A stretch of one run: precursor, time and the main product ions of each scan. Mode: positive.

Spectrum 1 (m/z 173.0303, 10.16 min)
# m/z  intensity
99.003  12
122.019  69
132.003  23
150.014  100
173.030  6

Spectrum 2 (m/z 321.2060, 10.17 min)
# m/z  intensity
81.070  7
93.070  6
95.086  8
97.029  11
105.070  6
107.086  8
109.101  6
119.086  7
121.101  6
133.101  7
135.117  5
137.060  7
145.102  7
149.096  6
191.143  22
219.138  48
289.181  11
321.206  100

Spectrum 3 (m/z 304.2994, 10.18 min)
# m/z  intensity
91.054  42
212.238  26
268.300  22
304.300  100

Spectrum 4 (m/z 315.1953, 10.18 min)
# m/z  intensity
81.070  19
93.070  13
95.086  16
105.070  16
107.086  17
109.101  17
119.086  14
121.101  10
131.085  15
133.101  11
145.102  12
157.101  14
171.117  10
187.112  39
213.128  12
269.190  15
297.185  23
315.194  100

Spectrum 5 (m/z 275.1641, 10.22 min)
# m/z  intensity
81.070  7
91.054  13
95.086  10
105.070  11
107.086  7
119.086  15
131.086  7
133.101  15
145.101  10
147.117  11
159.081  10
159.117  9
161.133  8
173.133  12
197.132  7
215.144  100
257.190  7
275.165  15

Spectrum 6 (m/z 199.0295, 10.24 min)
# m/z  intensity
97.008  18
106.992  41
125.003  100
148.019  6
158.003  47
176.013  30

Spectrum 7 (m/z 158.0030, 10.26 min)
# m/z  intensity
78.997  9
97.008  44
106.992  40
125.003  100
148.019  6

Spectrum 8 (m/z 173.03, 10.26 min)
# m/z  intensity
99.003  12
122.019  68
132.004  22
150.014  100
173.030  6

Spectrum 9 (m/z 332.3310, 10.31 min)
# m/z  intensity
91.054  5
119.086  100
212.238  22
332.332  55

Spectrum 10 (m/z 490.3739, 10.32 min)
# m/z  intensity
104.107  100
132.102  20
490.378  83

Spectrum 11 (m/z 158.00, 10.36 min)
# m/z  intensity
78.997  8
97.008  44
106.992  39
125.003  100
148.019  6

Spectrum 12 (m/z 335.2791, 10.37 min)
# m/z  intensity
85.101  24
89.060  100
107.070  5
133.086  33
151.097  5
177.112  6
193.065  4
195.061  4
195.123  17
233.154  5
335.279  6

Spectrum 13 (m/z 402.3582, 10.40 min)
# m/z  intensity
283.263  100
402.359  22

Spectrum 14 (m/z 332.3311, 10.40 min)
# m/z  intensity
91.054  5
119.086  100
212.238  14
332.331  51

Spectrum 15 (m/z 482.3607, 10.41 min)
# m/z  intensity
86.097  10
104.107  100
125.000  6
184.074  14
482.361  19

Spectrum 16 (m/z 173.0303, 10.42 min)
# m/z  intensity
99.003  12
122.019  67
132.004  21
150.014  100
173.030  7

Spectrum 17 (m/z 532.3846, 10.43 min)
# m/z  intensity
81.070  12
87.044  12
89.060  100
93.070  13
95.086  11
104.107  21
121.065  35
133.086  62
147.081  16
165.091  23
177.113  13
209.117  10
233.190  26
277.216  31
403.234  27
447.346  10
473.263  11
515.358  24

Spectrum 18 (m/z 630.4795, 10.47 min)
# m/z  intensity
83.086  4
85.101  38
87.044  9
89.060  100
99.117  4
117.091  5
131.107  13
133.086  35
141.164  6
177.112  13
185.190  6
229.217  14
273.243  10
283.175  4
327.202  5
447.349  4

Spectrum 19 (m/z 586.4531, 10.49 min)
# m/z  intensity
83.086  4
85.101  33
87.044  9
89.060  100
131.107  15
133.086  28
141.164  5
177.112  13
185.190  5
229.217  15
273.243  7
283.175  7
447.348  4

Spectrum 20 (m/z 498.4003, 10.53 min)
# m/z  intensity
83.086  5
85.101  40
87.044  7
89.060  100
99.117  4
117.091  5
131.107  16
133.086  16
141.164  5
177.112  11
185.190  7
195.123  7
229.217  17
273.242  9
287.258  4
481.374  6

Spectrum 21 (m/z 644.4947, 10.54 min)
# m/z  intensity
87.044  9
89.060  100
133.086  73
177.112  23
459.281  18

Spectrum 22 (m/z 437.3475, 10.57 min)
# m/z  intensity
83.086  7
85.101  85
87.044  6
87.081  28
89.060  100
99.117  9
103.076  15
107.071  4
133.086  27
141.164  10
177.112  15
185.190  9
195.123  12
243.232  10

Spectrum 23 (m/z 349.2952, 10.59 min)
# m/z  intensity
83.086  8
85.101  62
87.044  9
87.081  10
89.060  100
99.117  5
103.075  9
131.107  9
141.164  5
147.102  4
229.216  5

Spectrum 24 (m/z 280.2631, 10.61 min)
# m/z  intensity
81.070  92
83.086  47
93.070  24
95.086  100
97.101  39
107.086  24
109.101  66
119.086  25
121.101  27
123.117  33
133.101  36
147.117  27
149.024  24
150.027  23
161.133  20
245.227  62
263.237  50
280.263  37

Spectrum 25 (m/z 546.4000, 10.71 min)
# m/z  intensity
85.101  20
87.044  14
89.060  100
121.065  41
133.086  73
135.081  9
147.081  14
149.097  14
163.112  8
165.091  28
177.113  21
209.117  14
247.206  21
291.232  39
335.258  9
403.233  20
447.347  7
529.373  20

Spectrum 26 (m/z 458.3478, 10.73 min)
# m/z  intensity
85.101  26
89.060  100
93.070  9
121.065  87
133.086  76
135.081  5
147.081  13
149.096  10
163.112  5
165.091  57
177.113  11
209.117  24
227.128  6
247.206  19
291.232  29
315.180  97
441.322  31
447.348  6

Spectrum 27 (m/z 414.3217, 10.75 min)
# m/z  intensity
85.101  20
89.060  58
93.070  10
121.065  78
133.086  31
147.081  8
149.096  5
165.091  49
177.113  9
183.102  6
209.117  14
271.154  100
291.232  8
396.421  4
397.296  12

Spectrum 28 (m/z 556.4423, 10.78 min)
# m/z  intensity
85.101  21
87.044  6
89.060  100
103.075  8
107.071  4
133.086  65
177.112  20
243.232  7
301.112  24
371.229  15
447.348  6

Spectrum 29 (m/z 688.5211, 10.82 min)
# m/z  intensity
85.101  18
87.044  12
89.060  100
97.101  4
117.091  10
131.071  5
133.086  57
177.112  19
257.247  6
447.347  5
547.471  7

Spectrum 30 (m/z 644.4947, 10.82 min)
# m/z  intensity
85.101  17
87.044  8
89.060  100
97.101  4
117.091  9
133.086  55
177.112  17
257.248  7
301.274  5
627.469  5

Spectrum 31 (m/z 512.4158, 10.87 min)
# m/z  intensity
85.101  18
89.060  100
97.101  4
117.091  5
133.086  56
177.112  18
257.248  8
301.274  5
327.202  8
495.390  13

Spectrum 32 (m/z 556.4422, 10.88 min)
# m/z  intensity
85.101  17
87.044  6
89.060  100
117.091  7
133.086  59
177.112  20
257.248  7
301.274  4
371.229  6
447.347  5
539.416  10

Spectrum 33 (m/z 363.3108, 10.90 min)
# m/z  intensity
85.101  18
89.060  100
107.070  7
133.086  36
151.097  5
177.112  6
195.123  18
363.311  5

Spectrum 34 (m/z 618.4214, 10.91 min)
# m/z  intensity
85.101  8
87.044  9
89.060  11
117.055  100
121.065  8
133.086  9
147.081  6
161.081  11
165.091  5
247.206  11
291.232  15
319.122  7
618.422  13

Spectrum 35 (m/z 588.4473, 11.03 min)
# m/z  intensity
87.044  100
89.060  52
101.060  26
117.055  27
119.049  20
121.065  42
133.086  99
135.080  18
147.081  20
161.096  58
163.112  27
181.123  93
233.190  96
249.149  83
267.159  36
277.216  50
321.243  23
325.201  18

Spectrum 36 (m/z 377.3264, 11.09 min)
# m/z  intensity
85.101  49
87.044  6
87.081  8
89.060  100
97.101  6
103.075  10
107.071  5
111.117  5
131.107  6
133.086  15
195.123  13
297.239  9

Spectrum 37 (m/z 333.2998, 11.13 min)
# m/z  intensity
85.101  20
89.060  100
107.070  6
133.086  17
151.097  26

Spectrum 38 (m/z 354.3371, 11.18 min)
# m/z  intensity
81.070  49
83.086  57
85.101  18
95.086  42
97.101  100
103.076  37
109.101  33
111.117  42
121.101  15
125.133  17
137.133  16
175.149  15
301.289  24
309.314  18
313.256  22
319.300  30
337.309  17
354.339  48

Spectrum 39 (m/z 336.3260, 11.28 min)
# m/z  intensity
81.070  91
83.086  49
93.070  14
95.086  100
97.101  51
105.070  21
107.086  14
109.101  56
119.086  25
121.101  31
123.117  40
133.102  33
135.117  29
161.133  14
175.149  21
301.290  48
319.299  81
336.327  37

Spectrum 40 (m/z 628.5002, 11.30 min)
# m/z  intensity
85.101  18
87.044  6
89.060  100
97.101  6
117.091  7
133.086  59
177.112  20
285.279  7
447.347  4
611.474  7

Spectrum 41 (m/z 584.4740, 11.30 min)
# m/z  intensity
83.086  4
85.101  18
87.044  5
89.060  100
97.101  6
117.091  6
133.086  55
177.112  16
285.279  6
371.228  4
567.448  7

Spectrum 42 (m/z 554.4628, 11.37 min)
# m/z  intensity
85.101  30
87.044  7
89.060  100
97.101  7
107.070  4
111.117  6
117.091  8
131.107  16
133.086  6
177.113  9
213.221  5
257.248  33
301.274  6
447.348  7

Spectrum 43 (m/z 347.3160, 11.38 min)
# m/z  intensity
85.101  16
89.060  100
107.070  9
133.086  19
151.097  30
189.074  8

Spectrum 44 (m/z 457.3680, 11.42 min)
# m/z  intensity
81.070  28
83.086  35
93.070  18
95.086  43
97.101  14
105.070  30
107.086  39
109.101  37
121.101  18
197.133  16
201.128  70
215.143  35
261.148  17
275.164  71
299.199  24
327.232  100
377.198  28
439.357  47

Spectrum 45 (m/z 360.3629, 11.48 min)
# m/z  intensity
91.054  33
119.086  36
240.269  5
268.300  19
360.363  100

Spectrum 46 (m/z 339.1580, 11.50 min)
# m/z  intensity
142.939  82
339.158  100

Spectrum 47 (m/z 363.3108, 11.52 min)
# m/z  intensity
85.101  19
89.060  100
107.070  8
133.086  39
151.097  8
177.112  6
195.123  23

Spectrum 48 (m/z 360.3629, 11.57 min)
# m/z  intensity
91.054  35
119.086  11
240.269  2
268.300  22
360.363  100

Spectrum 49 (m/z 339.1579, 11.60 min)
# m/z  intensity
142.939  79
339.158  100

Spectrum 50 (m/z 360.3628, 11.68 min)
# m/z  intensity
91.054  38
119.086  9
240.269  2
268.300  25
360.363  100

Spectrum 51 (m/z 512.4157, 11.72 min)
# m/z  intensity
85.101  16
87.044  4
89.060  100
133.086  51
177.112  15
257.247  6
301.274  4
327.202  8
447.347  5
495.389  12

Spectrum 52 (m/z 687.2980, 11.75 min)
# m/z  intensity
499.361  7
561.397  6
562.401  51
605.424  19
607.430  27
619.311  100

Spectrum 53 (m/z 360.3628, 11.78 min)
# m/z  intensity
91.054  35
119.086  11
240.269  1
268.300  22
360.363  100

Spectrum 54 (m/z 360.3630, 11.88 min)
# m/z  intensity
91.054  38
119.086  13
240.269  2
268.300  25
360.363  100

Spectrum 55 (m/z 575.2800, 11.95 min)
# m/z  intensity
142.939  2
239.088  1
371.163  12
371.205  1
439.149  3
455.335  10
495.327  2
575.285  100

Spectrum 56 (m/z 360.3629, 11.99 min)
# m/z  intensity
91.054  34
119.086  13
240.269  2
268.300  23
360.363  100

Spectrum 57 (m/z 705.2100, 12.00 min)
# m/z  intensity
91.057  100
167.056  30
223.064  25
285.010  23
286.009  23
287.007  22
299.060  34
300.062  24
301.059  35
355.071  29
356.071  46
357.069  46
358.069  43
359.027  28
360.029  39
361.026  41
362.027  32
432.087  19

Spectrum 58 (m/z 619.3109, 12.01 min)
# m/z  intensity
99.119  1
118.024  1
145.101  1
225.978  1
241.201  1
457.791  1
499.361  15
587.439  2
619.312  100

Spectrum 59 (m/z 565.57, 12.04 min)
# m/z  intensity
281.295  32
282.279  97
299.305  19
309.326  31
310.310  100
327.337  19
565.568  11

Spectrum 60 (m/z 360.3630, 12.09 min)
# m/z  intensity
91.054  34
119.086  15
240.269  2
268.300  21
360.363  100

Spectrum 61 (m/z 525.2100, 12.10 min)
# m/z  intensity
142.939  8
400.311  6
457.221  100

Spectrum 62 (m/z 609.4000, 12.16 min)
# m/z  intensity
157.011  3
269.137  11
273.022  21
385.147  48
497.273  69
609.401  100

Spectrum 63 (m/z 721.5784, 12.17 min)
# m/z  intensity
397.275  100
601.427  5
721.582  78

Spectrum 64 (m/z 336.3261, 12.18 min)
# m/z  intensity
81.070  82
83.086  54
93.070  22
95.086  100
97.101  48
107.086  20
109.101  62
111.117  17
119.086  19
121.101  33
123.117  36
133.101  27
135.117  24
147.117  20
161.133  18
301.289  49
319.300  77
336.326  28

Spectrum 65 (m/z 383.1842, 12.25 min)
# m/z  intensity
142.939  25
184.817  1
383.184  100

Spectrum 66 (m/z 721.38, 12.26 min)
# m/z  intensity
239.087  1
397.275  11
601.429  12
721.379  100

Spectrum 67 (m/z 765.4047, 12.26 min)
# m/z  intensity
125.097  1
291.192  1
497.308  3
509.271  4
557.398  1
596.354  1
602.024  1
645.456  12
765.402  100

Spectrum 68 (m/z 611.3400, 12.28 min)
# m/z  intensity
91.057  27
167.056  9
239.095  13
240.096  9
285.010  14
286.010  10
299.061  12
300.062  10
355.071  18
356.071  29
374.082  6
419.996  5
531.387  100

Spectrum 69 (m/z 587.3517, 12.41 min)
# m/z  intensity
261.183  13
311.165  61
313.181  58
551.375  100
553.382  11
587.346  4

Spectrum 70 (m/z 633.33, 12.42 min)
# m/z  intensity
142.938  1
164.921  1
187.136  1
225.149  1
239.085  1
252.000  1
407.251  1
429.209  6
513.377  11
553.369  1
598.903  3
599.402  3
633.328  100

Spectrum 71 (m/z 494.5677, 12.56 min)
# m/z  intensity
270.315  5
369.298  24
413.323  3
414.328  53
494.567  100

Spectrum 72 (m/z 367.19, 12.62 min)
# m/z  intensity
142.939  77
367.189  100

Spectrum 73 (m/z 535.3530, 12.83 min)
# m/z  intensity
467.351  31
499.376  100
535.350  9

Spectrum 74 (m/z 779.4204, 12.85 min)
# m/z  intensity
280.159  1
305.816  1
334.964  1
495.293  1
659.470  13
779.417  100

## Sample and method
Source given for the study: Pseudonitzschia
Instrument: Q-Exactive
Study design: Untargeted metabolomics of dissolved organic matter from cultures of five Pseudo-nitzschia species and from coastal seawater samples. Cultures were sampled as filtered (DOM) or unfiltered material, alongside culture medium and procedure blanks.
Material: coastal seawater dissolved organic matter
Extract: unfiltered
Setting: coastal seawater site
Data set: Pseudonitzschia Metabolomes
